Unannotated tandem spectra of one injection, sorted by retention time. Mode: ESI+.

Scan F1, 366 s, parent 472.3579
173.0776 (1000)
299.2588 (869)
236.1476 (606)
321.1790 (525)
321.0932 (456)
345.2097 (444)
387.1789 (438)
322.1854 (425)
177.1293 (406)
401.2495 (406)

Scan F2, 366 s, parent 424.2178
424.2221 (1000)
388.2461 (150)
330.2266 (48)
389.2544 (46)
120.0848 (40)
224.0615 (40)
253.0451 (39)
381.2246 (39)
238.2183 (38)
159.0435 (37)

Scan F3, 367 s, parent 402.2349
146.0346 (1000)
110.0581 (768)
164.0455 (545)
128.0281 (397)
111.0451 (342)
148.0324 (316)
147.0175 (303)
129.0106 (290)
166.0401 (245)
116.0283 (206)

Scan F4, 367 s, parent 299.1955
149.0947 (1000)
161.0950 (299)
117.0703 (294)
109.0640 (216)
121.0988 (185)
143.0860 (173)
185.1323 (173)
129.0680 (161)
131.0885 (153)
142.0771 (126)

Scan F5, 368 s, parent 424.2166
424.2223 (1000)
109.1004 (456)
145.1028 (348)
388.2444 (251)
171.0897 (216)
171.0376 (208)
225.1331 (193)
127.1110 (184)
159.0133 (178)
265.0763 (178)

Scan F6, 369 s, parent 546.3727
546.3785 (1000)
184.0716 (281)
289.1506 (97)
189.0162 (75)
134.1040 (69)
222.1387 (65)
104.1085 (63)
173.1024 (63)
200.1306 (61)
245.0764 (61)

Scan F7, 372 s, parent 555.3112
289.1545 (1000)
233.0911 (285)
291.1920 (281)
184.0723 (162)
168.0816 (114)
290.1604 (111)
507.2423 (105)
308.1694 (93)
389.0056 (79)
223.0989 (74)

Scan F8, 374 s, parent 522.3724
236.1501 (1000)
520.2786 (681)
461.2577 (532)
519.3316 (526)
184.0720 (450)
104.1100 (438)
459.2516 (426)
144.1053 (414)
407.1707 (379)
265.1443 (355)

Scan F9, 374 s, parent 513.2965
513.3032 (1000)
226.9558 (111)
511.3348 (107)
462.9075 (98)
247.0410 (96)
133.0992 (88)
184.1158 (87)
185.0784 (87)
303.2018 (81)
510.3121 (80)

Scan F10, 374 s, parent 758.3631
758.3705 (1000)
492.2904 (246)
381.2270 (227)
569.2488 (198)
321.1418 (188)
381.1747 (185)
540.3976 (185)
289.1538 (182)
691.4019 (182)
439.0430 (179)

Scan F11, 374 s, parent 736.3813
556.3294 (1000)
557.3277 (346)
425.9520 (126)
330.9109 (125)
332.1829 (113)
155.0905 (105)
248.1983 (105)
517.1597 (100)
432.1975 (99)
558.3277 (99)

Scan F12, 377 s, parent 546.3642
184.0753 (1000)
146.9817 (435)
485.2631 (321)
144.0995 (269)
457.2962 (224)
447.2447 (211)
219.1416 (182)
304.1933 (167)
104.1098 (164)
397.1843 (157)

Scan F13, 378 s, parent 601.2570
601.2646 (1000)
266.9651 (111)
411.3412 (107)
314.1594 (103)
225.1602 (100)
148.1217 (98)
262.9174 (98)
476.3934 (98)
162.0646 (96)
395.2550 (96)

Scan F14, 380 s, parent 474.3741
474.3784 (1000)
445.2681 (187)
387.1487 (178)
351.1560 (149)
245.0275 (135)
142.9481 (133)
148.0855 (131)
283.1236 (131)
384.2543 (131)
363.1158 (129)

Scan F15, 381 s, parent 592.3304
533.2611 (1000)
104.1070 (445)
534.2714 (379)
264.9660 (201)
469.3440 (157)
145.0064 (128)
146.9781 (124)
249.1444 (122)
300.9832 (118)
347.2806 (118)

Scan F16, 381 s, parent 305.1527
305.1555 (1000)
184.0703 (241)
296.1562 (184)
122.9765 (170)
136.9300 (142)
225.1560 (138)
133.1015 (136)
163.1153 (136)
234.1660 (136)
187.1555 (132)

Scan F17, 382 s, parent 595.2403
595.2469 (1000)
246.9582 (156)
264.9686 (116)
282.9782 (110)
300.9881 (107)
578.2393 (102)
357.0145 (101)
369.2249 (88)
198.9738 (84)
213.0475 (79)

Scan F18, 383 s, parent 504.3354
445.2705 (1000)
104.1058 (288)
194.9974 (278)
168.0782 (249)
446.2746 (230)
155.0479 (217)
302.8824 (196)
441.2383 (188)
208.1665 (183)
502.3413 (160)

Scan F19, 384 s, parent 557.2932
239.2355 (1000)
313.2736 (918)
240.2363 (247)
109.0998 (209)
95.0904 (159)
257.2467 (146)
152.1503 (139)
123.1170 (128)
314.2735 (125)
555.2944 (122)

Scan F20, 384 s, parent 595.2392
595.2476 (1000)
282.9792 (300)
264.9692 (141)
593.2043 (109)
184.0840 (106)
104.1067 (98)
265.9708 (98)
369.2313 (91)
420.2005 (91)
211.1033 (88)

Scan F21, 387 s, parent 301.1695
182.0927 (1000)
139.0739 (298)
122.0730 (237)
109.0640 (217)
167.0693 (190)
161.0938 (188)
181.0813 (169)
288.1348 (130)
95.0802 (128)
104.1066 (122)

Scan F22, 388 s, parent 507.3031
447.2850 (1000)
507.3101 (845)
448.2851 (375)
104.1073 (350)
184.0731 (167)
447.0059 (164)
302.9140 (127)
291.1190 (125)
387.1425 (125)
97.0327 (122)

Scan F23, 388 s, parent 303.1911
182.0923 (1000)
167.0690 (448)
181.0835 (232)
154.1031 (171)
168.0733 (134)
105.0701 (133)
207.1000 (119)
119.0839 (109)
183.0943 (108)
139.0720 (104)

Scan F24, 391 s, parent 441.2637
233.0482 (1000)
397.2785 (972)
423.2489 (757)
189.0624 (701)
381.2526 (692)
178.1587 (654)
372.2301 (645)
139.0019 (636)
158.0362 (617)
371.2157 (598)

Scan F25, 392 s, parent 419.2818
194.0414 (1000)
146.9817 (608)
419.2816 (608)
321.1417 (496)
221.0556 (411)
331.2647 (381)
151.0462 (274)
332.2492 (260)
258.1196 (200)
317.0831 (192)

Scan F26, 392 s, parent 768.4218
768.4252 (1000)
421.2355 (644)
419.2874 (282)
765.4053 (250)
372.2264 (234)
492.3314 (196)
372.8847 (192)
766.4292 (192)
158.9631 (186)
311.1573 (186)

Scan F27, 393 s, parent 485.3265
372.2520 (1000)
485.3303 (521)
313.2727 (494)
373.2598 (249)
155.0084 (218)
109.1013 (208)
144.0564 (196)
314.2798 (188)
121.1075 (176)
191.1430 (176)

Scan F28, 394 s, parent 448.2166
448.2213 (1000)
293.0886 (104)
412.2558 (62)
177.0815 (39)
124.1131 (37)
239.0787 (36)
185.1049 (30)
95.0859 (30)
123.0445 (30)
290.0258 (29)

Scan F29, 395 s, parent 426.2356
211.0849 (1000)
175.1118 (538)
109.0623 (350)
131.0838 (347)
238.9940 (347)
119.0893 (331)
139.1102 (315)
157.0416 (287)
189.0682 (258)
105.0710 (220)

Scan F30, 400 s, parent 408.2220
189.1618 (1000)
369.3197 (693)
171.9605 (644)
131.0886 (634)
344.1978 (614)
227.1026 (584)
154.0734 (564)
210.1355 (545)
109.0641 (535)
123.1177 (535)

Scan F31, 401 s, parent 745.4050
745.4153 (1000)
688.4895 (139)
419.2134 (127)
449.2978 (125)
473.1455 (123)
632.3472 (119)
359.2425 (117)
440.1609 (111)
637.7114 (111)
275.1962 (109)

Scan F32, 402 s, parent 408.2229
408.2269 (1000)
327.1270 (153)
221.1080 (130)
163.0769 (126)
213.0970 (120)
232.0719 (120)
152.0518 (118)
209.1037 (115)
366.1897 (111)
133.9798 (109)

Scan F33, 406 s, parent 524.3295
506.3233 (1000)
524.3344 (551)
507.3243 (427)
382.2327 (410)
184.0726 (151)
508.3341 (99)
104.1043 (81)
309.1185 (68)
383.2375 (51)
226.1017 (47)

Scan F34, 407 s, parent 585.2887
315.1296 (1000)
316.1376 (194)
63.0712 (173)
145.1046 (129)
282.8920 (129)
172.1169 (127)
462.2816 (127)
285.0720 (125)
348.2412 (122)
505.2971 (120)

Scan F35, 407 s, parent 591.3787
331.1854 (1000)
591.3867 (444)
283.1883 (386)
332.1908 (284)
233.1163 (232)
349.2004 (187)
284.1855 (185)
333.1951 (168)
347.2289 (162)
337.2076 (154)

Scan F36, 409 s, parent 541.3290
539.3417 (1000)
479.3116 (680)
480.3231 (614)
227.1724 (282)
187.1152 (266)
379.2870 (266)
292.9907 (251)
181.0802 (243)
415.1663 (239)
162.1362 (232)

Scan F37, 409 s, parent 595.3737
595.3817 (1000)
332.1875 (134)
473.2643 (106)
278.1667 (95)
566.0120 (92)
184.0722 (89)
183.0324 (86)
580.4111 (86)
525.3080 (82)
135.0052 (80)

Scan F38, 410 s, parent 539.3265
479.3145 (1000)
480.3187 (229)
177.1277 (177)
235.1637 (152)
203.1445 (140)
251.1944 (130)
113.0619 (128)
123.0807 (126)
262.9170 (122)
537.3250 (120)

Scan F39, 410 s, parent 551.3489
551.3563 (1000)
184.0733 (167)
419.0928 (67)
145.1101 (66)
323.1667 (58)
435.1830 (57)
403.1619 (56)
254.0064 (55)
394.3788 (55)
397.2296 (55)

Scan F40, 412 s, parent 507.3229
459.0971 (1000)
504.2520 (808)
200.0390 (722)
155.0339 (664)
308.0981 (596)
328.2995 (587)
346.3069 (577)
317.0068 (567)
344.1695 (548)
194.9988 (529)

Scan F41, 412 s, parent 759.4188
506.2842 (1000)
756.4995 (985)
158.9689 (955)
187.9491 (894)
720.1221 (879)
631.3020 (849)
490.2077 (818)
521.3424 (803)
625.1265 (788)
300.8955 (773)

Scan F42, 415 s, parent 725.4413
725.4464 (1000)
661.3787 (180)
347.2236 (145)
493.3537 (145)
454.8497 (138)
157.0972 (134)
208.0954 (129)
181.0878 (127)
184.0701 (127)
373.2326 (127)

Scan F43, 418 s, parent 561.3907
561.3976 (1000)
502.2998 (132)
229.0868 (94)
184.0647 (92)
324.8997 (92)
457.1581 (91)
158.9736 (86)
202.9541 (86)
220.2129 (86)
559.3762 (86)

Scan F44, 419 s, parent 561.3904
561.3978 (1000)
501.2941 (229)
226.9533 (135)
518.2339 (135)
391.2740 (131)
262.1653 (129)
500.3277 (129)
498.3575 (126)
341.1740 (124)
351.1716 (120)

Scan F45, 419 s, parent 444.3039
444.3082 (1000)
327.2168 (143)
334.1052 (122)
415.3118 (122)
316.6558 (117)
400.2615 (117)
195.1154 (115)
304.1908 (115)
442.2287 (111)
124.1182 (109)

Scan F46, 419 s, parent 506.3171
464.3482 (1000)
444.2384 (955)
148.0471 (941)
308.2516 (941)
189.0283 (926)
104.1110 (912)
179.1028 (912)
178.1219 (853)
183.0672 (853)
301.2199 (794)

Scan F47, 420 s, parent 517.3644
231.0948 (1000)
158.9765 (871)
515.2711 (871)
189.1106 (731)
302.6831 (677)
338.1996 (677)
370.2818 (677)
107.0866 (667)
437.2322 (667)
171.0932 (645)

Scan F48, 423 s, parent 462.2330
462.2383 (1000)
460.2551 (108)
379.2107 (66)
403.2122 (57)
406.1829 (57)
424.2696 (57)
341.1789 (55)
111.1188 (54)
270.9471 (53)
256.0681 (52)

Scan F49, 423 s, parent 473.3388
473.3456 (1000)
349.2191 (190)
179.0844 (174)
201.1629 (172)
177.1561 (166)
191.1653 (164)
383.2793 (164)
154.9442 (153)
379.2262 (150)
267.1636 (145)

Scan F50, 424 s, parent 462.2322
462.2384 (1000)
133.1012 (379)
460.2587 (214)
379.1581 (196)
341.1174 (176)
297.0570 (149)
415.1791 (140)
343.1863 (138)
347.1797 (138)
433.1884 (138)

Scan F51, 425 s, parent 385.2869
385.2912 (1000)
261.0859 (123)
297.1739 (111)
113.0571 (99)
274.0746 (99)
229.1103 (97)
198.9727 (94)
353.3368 (87)
171.0820 (84)
343.1571 (84)

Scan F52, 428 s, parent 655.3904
653.4073 (1000)
597.3621 (835)
281.2378 (718)
549.3165 (699)
319.1678 (680)
521.1769 (602)
443.2870 (573)
213.1262 (553)
337.6824 (553)
626.2393 (553)

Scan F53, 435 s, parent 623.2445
623.2490 (1000)
563.2319 (151)
546.2264 (150)
337.2743 (128)
605.2343 (107)
229.1194 (101)
621.2413 (100)
199.1385 (97)
621.3911 (89)
133.0647 (87)

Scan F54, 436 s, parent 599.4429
599.4506 (1000)
363.2070 (243)
483.1335 (208)
476.2643 (173)
393.7617 (160)
336.1157 (150)
263.1971 (145)
360.2432 (145)
329.2080 (143)
322.2041 (140)

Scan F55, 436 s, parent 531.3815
531.3881 (1000)
351.2717 (146)
369.2016 (142)
400.3842 (138)
147.1232 (125)
212.0586 (121)
269.0931 (119)
497.1978 (111)
177.1616 (105)
109.0975 (103)

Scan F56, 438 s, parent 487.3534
487.3582 (1000)
367.1941 (154)
353.2180 (86)
219.0684 (75)
313.1660 (75)
266.8973 (71)
283.8241 (69)
199.0462 (67)
97.1074 (66)
278.9832 (65)

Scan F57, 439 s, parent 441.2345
410.2644 (1000)
203.0705 (444)
121.1036 (403)
123.1158 (389)
411.2591 (389)
305.1668 (375)
263.0650 (368)
364.2513 (354)
271.2624 (347)
395.2007 (333)

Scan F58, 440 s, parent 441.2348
410.2666 (1000)
411.2689 (273)
161.0903 (254)
270.0954 (246)
183.0986 (238)
140.0312 (231)
189.1614 (215)
251.1455 (215)
133.1011 (212)
202.1290 (204)

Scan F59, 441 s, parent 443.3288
443.3288 (1000)
410.2578 (309)
441.2712 (229)
133.0988 (200)
151.0740 (194)
217.1247 (182)
117.0701 (177)
158.9955 (177)
105.0670 (174)
269.2293 (174)

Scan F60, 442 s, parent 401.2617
399.3102 (1000)
123.0447 (211)
305.0407 (179)
401.2675 (173)
399.3698 (168)
115.0549 (165)
345.1914 (165)
399.2479 (165)
171.0065 (163)
199.1440 (163)

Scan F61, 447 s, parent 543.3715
543.3749 (1000)
511.3425 (147)
378.2345 (119)
376.2477 (105)
244.1370 (98)
537.0571 (98)
121.0594 (92)
525.1507 (92)
345.2285 (90)
347.1969 (89)

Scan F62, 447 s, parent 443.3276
443.3336 (1000)
402.3493 (191)
211.1348 (173)
426.1609 (156)
334.2605 (137)
121.1019 (133)
303.1544 (122)
111.0789 (118)
383.2083 (118)
175.1512 (113)

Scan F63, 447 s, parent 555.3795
555.3860 (1000)
184.0832 (116)
471.3721 (109)
213.1523 (104)
198.9559 (102)
313.1619 (100)
477.1973 (97)
249.2195 (95)
540.4061 (92)
552.3945 (92)

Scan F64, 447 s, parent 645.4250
341.1787 (1000)
347.1952 (483)
342.1877 (281)
359.1912 (183)
343.1906 (160)
311.2161 (148)
177.0871 (114)
333.2061 (114)
358.2283 (111)
312.2204 (104)

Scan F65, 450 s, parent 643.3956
341.1785 (1000)
342.1799 (280)
385.2293 (132)
359.1909 (112)
347.1946 (105)
349.2092 (86)
331.2263 (85)
426.2263 (84)
334.2639 (82)
355.2172 (81)

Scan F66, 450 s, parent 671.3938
347.1955 (1000)
357.2371 (415)
355.2247 (411)
337.2698 (178)
348.2032 (164)
367.3026 (109)
649.4114 (109)
272.0158 (89)
358.2343 (88)
201.1712 (85)

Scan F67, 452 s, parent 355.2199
285.1774 (1000)
303.1842 (721)
332.2090 (285)
286.1796 (282)
317.1762 (260)
165.0072 (244)
261.1191 (228)
205.0778 (221)
268.1681 (205)
233.1125 (199)

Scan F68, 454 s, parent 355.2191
285.1728 (1000)
303.1810 (997)
267.1651 (497)
332.2105 (316)
173.0580 (259)
304.1823 (244)
111.0813 (210)
223.0970 (184)
119.0862 (164)
130.0791 (164)

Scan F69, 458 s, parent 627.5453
325.2721 (1000)
326.2729 (335)
323.2802 (129)
117.0899 (125)
162.0799 (125)
311.2632 (123)
175.0355 (116)
296.2315 (116)
468.2968 (116)
361.2144 (114)

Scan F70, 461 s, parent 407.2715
93.0690 (1000)
295.2421 (942)
112.9916 (884)
251.1492 (884)
142.0713 (869)
146.1037 (869)
145.1033 (855)
197.1355 (855)
155.0060 (841)
129.0684 (812)

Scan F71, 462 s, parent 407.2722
407.2780 (1000)
295.1502 (416)
295.2122 (187)
132.0866 (179)
173.1321 (176)
165.1682 (162)
133.1043 (159)
145.1040 (159)
171.1216 (159)
252.0844 (159)

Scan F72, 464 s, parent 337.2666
293.1775 (1000)
311.1890 (882)
329.1986 (805)
156.1037 (283)
95.0845 (246)
181.0533 (243)
195.1072 (228)
168.0428 (217)
312.2002 (210)
265.1903 (202)

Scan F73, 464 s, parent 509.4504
237.2210 (1000)
95.0845 (447)
163.1465 (444)
111.1173 (363)
255.2318 (317)
220.2082 (314)
219.2089 (280)
213.1792 (236)
311.0464 (224)
139.1124 (217)

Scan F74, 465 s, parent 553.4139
299.1951 (1000)
300.2004 (280)
349.2129 (137)
309.1253 (132)
535.3713 (130)
122.9413 (108)
535.4081 (101)
343.1858 (99)
431.1598 (99)
283.2342 (95)

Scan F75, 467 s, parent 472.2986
472.3046 (1000)
412.2816 (483)
413.2814 (298)
275.0775 (134)
119.0838 (128)
323.9712 (92)
327.1096 (92)
424.2735 (92)
150.1390 (90)
203.0247 (90)

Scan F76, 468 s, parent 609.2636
609.2714 (1000)
591.2582 (213)
531.2366 (115)
367.1975 (104)
563.2606 (93)
592.2739 (88)
532.2460 (86)
373.2080 (80)
200.9514 (68)
368.2134 (68)

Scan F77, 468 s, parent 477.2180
279.0615 (1000)
111.1159 (343)
477.2234 (255)
171.0042 (142)
475.3271 (141)
280.0635 (135)
112.1197 (104)
373.2214 (94)
407.2749 (90)
199.1639 (88)

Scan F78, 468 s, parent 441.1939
373.2095 (1000)
244.1434 (208)
269.2015 (199)
129.9881 (187)
107.0842 (178)
231.2059 (175)
158.9960 (172)
175.1540 (172)
382.1698 (166)
121.1055 (163)

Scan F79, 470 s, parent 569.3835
226.9491 (1000)
537.3680 (733)
539.3787 (465)
531.2525 (438)
379.1079 (380)
538.3630 (342)
235.1108 (326)
289.1453 (326)
391.1981 (326)
200.9513 (305)

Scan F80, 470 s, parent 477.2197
279.0631 (1000)
477.2258 (960)
389.1731 (366)
280.0654 (275)
111.1178 (258)
390.1711 (197)
475.3317 (104)
171.0056 (89)
281.0821 (81)
131.0487 (70)

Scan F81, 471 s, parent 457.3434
91.0548 (1000)
455.2245 (802)
95.0806 (697)
327.2172 (663)
127.0711 (651)
309.2413 (639)
123.0872 (628)
262.2459 (605)
131.1003 (593)
349.2153 (593)

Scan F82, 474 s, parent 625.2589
565.2474 (1000)
623.4024 (797)
622.3970 (782)
538.2654 (579)
607.2570 (440)
564.3509 (426)
566.2488 (330)
537.2423 (304)
582.2829 (281)
503.3156 (267)

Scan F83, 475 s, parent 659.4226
109.1009 (1000)
199.1474 (488)
197.1334 (396)
211.1458 (306)
213.1261 (285)
149.0938 (263)
135.0796 (243)
223.1450 (232)
157.1013 (229)
147.0793 (224)

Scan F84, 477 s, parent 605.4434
325.2090 (1000)
326.2154 (169)
262.9263 (134)
603.4099 (120)
299.2004 (118)
325.2689 (105)
523.3544 (105)
469.2587 (96)
591.2506 (90)
603.4625 (81)

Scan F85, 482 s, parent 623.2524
623.2589 (1000)
503.3119 (453)
164.9188 (369)
158.9656 (250)
200.9509 (208)
91.0582 (171)
265.1697 (159)
504.3111 (152)
226.9548 (150)
255.1165 (150)

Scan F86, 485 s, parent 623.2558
623.2615 (1000)
503.3145 (358)
621.3840 (318)
307.1680 (229)
352.9215 (189)
98.1019 (181)
439.1713 (178)
200.9574 (175)
339.2873 (163)
221.9255 (160)

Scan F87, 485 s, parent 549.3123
357.1293 (1000)
359.1364 (185)
184.9562 (174)
177.0499 (169)
479.2444 (167)
196.1390 (142)
172.9534 (128)
347.1686 (128)
363.2971 (126)
239.1220 (119)

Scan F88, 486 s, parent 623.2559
623.2551 (1000)
339.2900 (599)
503.3108 (410)
164.9206 (339)
620.2355 (218)
280.0899 (208)
341.2933 (208)
118.9705 (195)
621.4136 (195)
621.3746 (192)

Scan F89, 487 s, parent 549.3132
357.1303 (1000)
481.2652 (409)
235.1277 (145)
427.3355 (142)
150.1238 (140)
220.9241 (140)
482.2606 (140)
480.3270 (137)
511.2051 (137)
225.0640 (135)

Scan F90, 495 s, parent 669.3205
477.1828 (1000)
369.1788 (632)
370.1804 (523)
531.1651 (444)
479.1752 (397)
478.1838 (358)
597.1265 (281)
667.3926 (268)
362.9142 (258)
165.9281 (248)

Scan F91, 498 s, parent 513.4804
257.2446 (1000)
258.2504 (341)
239.2359 (334)
173.1626 (331)
95.0861 (307)
240.2388 (307)
275.2593 (276)
306.0456 (229)
215.2023 (222)
225.1208 (208)

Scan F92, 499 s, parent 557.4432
301.2108 (1000)
302.2171 (257)
242.1326 (100)
294.2789 (95)
216.9261 (93)
515.3509 (89)
311.2985 (87)
293.9206 (86)
321.2473 (86)
487.8166 (86)

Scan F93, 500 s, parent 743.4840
743.4902 (1000)
475.3305 (139)
411.2127 (135)
428.3460 (120)
142.9386 (112)
226.9499 (106)
383.8488 (106)
478.1812 (106)
704.4780 (106)
301.2213 (104)

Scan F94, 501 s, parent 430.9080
226.9501 (1000)
158.9620 (512)
208.1326 (140)
347.2585 (132)
428.7209 (130)
385.3007 (127)
428.3213 (125)
428.2636 (121)
365.1820 (113)
429.3336 (113)

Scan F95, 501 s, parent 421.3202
421.3246 (1000)
379.3153 (481)
380.3160 (139)
348.2748 (125)
337.2666 (70)
371.0276 (67)
294.2310 (60)
220.9249 (55)
194.0988 (54)
246.1377 (53)

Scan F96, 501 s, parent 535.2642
535.2706 (1000)
533.2593 (88)
507.2629 (80)
515.2365 (73)
377.2484 (56)
461.0464 (51)
167.0094 (50)
356.2650 (43)
259.9940 (42)
447.2203 (42)

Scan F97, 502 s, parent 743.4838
743.4946 (1000)
158.9608 (134)
210.1528 (134)
404.9288 (118)
336.9280 (110)
381.3006 (110)
268.9460 (108)
623.1008 (105)
164.9173 (103)
329.0236 (103)

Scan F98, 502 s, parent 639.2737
639.2793 (1000)
580.2680 (331)
565.2473 (304)
566.2532 (299)
607.2578 (200)
567.2531 (188)
581.2686 (188)
479.2404 (167)
610.7381 (139)
481.2496 (133)

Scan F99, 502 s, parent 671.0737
477.1819 (1000)
479.1838 (656)
478.1812 (318)
515.1329 (289)
534.1945 (236)
497.2038 (229)
158.9655 (220)
531.1513 (207)
377.2407 (203)
430.9238 (203)

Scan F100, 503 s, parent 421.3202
421.3264 (1000)
379.3142 (421)
380.3210 (314)
348.2747 (111)
349.2821 (106)
381.3081 (96)
338.2804 (65)
339.2170 (55)
249.1037 (54)
114.1072 (52)

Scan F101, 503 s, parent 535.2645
535.2705 (1000)
328.2244 (198)
507.2702 (150)
147.0895 (127)
501.6900 (111)
337.1966 (104)
461.3803 (104)
473.2501 (94)
532.4145 (91)
205.1601 (89)

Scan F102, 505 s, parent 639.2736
565.2424 (1000)
559.2383 (748)
304.1938 (600)
177.0848 (574)
191.1462 (565)
580.2598 (565)
581.2623 (530)
129.9791 (522)
366.2133 (504)
637.3881 (504)

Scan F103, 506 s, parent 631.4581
327.2263 (1000)
328.2275 (199)
629.4785 (169)
226.9496 (158)
219.0623 (127)
339.2278 (121)
291.2278 (119)
126.9453 (115)
131.0796 (114)
121.1034 (108)

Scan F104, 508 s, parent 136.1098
121.0899 (1000)
120.0810 (310)
136.1081 (245)
134.0944 (206)
122.0957 (126)
119.0690 (111)
118.0635 (107)
121.0600 (69)
52.0420 (51)

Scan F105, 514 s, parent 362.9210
158.9650 (1000)
149.0293 (514)
307.0526 (233)
134.0833 (225)
159.1235 (225)
180.1429 (216)
316.2292 (216)
293.1660 (204)
156.9444 (167)
361.2423 (163)

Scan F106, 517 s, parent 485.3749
485.3780 (1000)
279.1385 (160)
399.1177 (138)
282.9688 (135)
465.3759 (132)
483.3021 (132)
444.2112 (126)
465.3201 (123)
482.3581 (120)
483.2458 (97)

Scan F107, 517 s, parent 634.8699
226.9484 (1000)
158.9631 (297)
259.0893 (201)
619.4387 (183)
440.2854 (177)
229.9694 (174)
294.8554 (166)
359.2154 (160)
304.8979 (157)
362.9239 (151)

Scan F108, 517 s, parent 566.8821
226.9504 (1000)
362.9242 (448)
533.1719 (332)
294.9410 (305)
531.1640 (228)
453.2161 (170)
497.3383 (164)
505.2789 (162)
531.4306 (141)
184.0667 (138)

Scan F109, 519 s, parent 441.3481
441.3544 (1000)
124.1178 (142)
162.9398 (131)
281.1476 (129)
439.3154 (129)
279.0159 (117)
125.0174 (115)
90.9766 (104)
173.0766 (98)
225.1183 (98)

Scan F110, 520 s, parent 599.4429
521.3222 (1000)
158.9668 (926)
151.0550 (811)
226.9461 (727)
596.1823 (716)
230.9328 (706)
473.3497 (674)
554.8774 (653)
203.1809 (579)
229.1650 (579)

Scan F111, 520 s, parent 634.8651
226.9500 (1000)
158.9651 (333)
307.2631 (153)
281.1581 (142)
357.1788 (142)
126.0545 (139)
294.9424 (137)
275.9234 (130)
362.9095 (126)
315.2156 (116)

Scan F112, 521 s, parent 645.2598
645.2673 (1000)
525.1880 (108)
521.1930 (93)
532.1389 (93)
613.2358 (92)
158.9685 (89)
253.1500 (89)
631.3103 (89)
642.9240 (87)
408.8833 (83)

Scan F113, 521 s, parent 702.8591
226.9506 (1000)
362.9184 (488)
430.9255 (419)
295.9611 (236)
290.7390 (193)
294.9369 (193)
135.1205 (183)
163.1459 (177)
184.0788 (174)
216.9261 (165)

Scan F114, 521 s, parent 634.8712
226.9493 (1000)
362.9250 (615)
294.9364 (475)
158.9622 (203)
198.1150 (197)
369.1518 (194)
633.3322 (194)
365.2466 (179)
497.3752 (173)
195.1512 (158)

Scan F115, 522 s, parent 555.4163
555.4245 (1000)
200.9546 (303)
216.9261 (245)
238.9318 (242)
525.4249 (227)
295.1535 (224)
227.9553 (217)
487.3550 (206)
270.2859 (188)
330.8384 (173)

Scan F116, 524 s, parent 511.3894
383.0465 (1000)
273.0715 (965)
313.1628 (896)
109.1017 (845)
203.0251 (845)
173.0771 (810)
448.3839 (707)
509.2165 (707)
441.3528 (672)
307.1239 (655)

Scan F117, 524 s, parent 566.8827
226.9514 (1000)
158.9637 (596)
145.9598 (166)
197.0745 (156)
133.1040 (151)
531.1942 (138)
533.1780 (138)
166.0569 (135)
533.3201 (133)
294.9318 (130)

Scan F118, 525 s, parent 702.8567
226.9511 (1000)
362.9278 (490)
294.9393 (224)
227.9543 (222)
435.9549 (194)
251.1656 (191)
699.5082 (191)
568.3810 (183)
158.9612 (155)
478.8565 (150)

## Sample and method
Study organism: Scleractinia
MS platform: maXis
Preparation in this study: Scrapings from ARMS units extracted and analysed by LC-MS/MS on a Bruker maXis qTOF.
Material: ARMS unit scrapings
Method: maXis qTOF LC-MS
Setting: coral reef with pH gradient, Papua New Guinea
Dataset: Papua New Guinea pH gradient ARMS
Tags: marine, coral, ARMS
MassIVE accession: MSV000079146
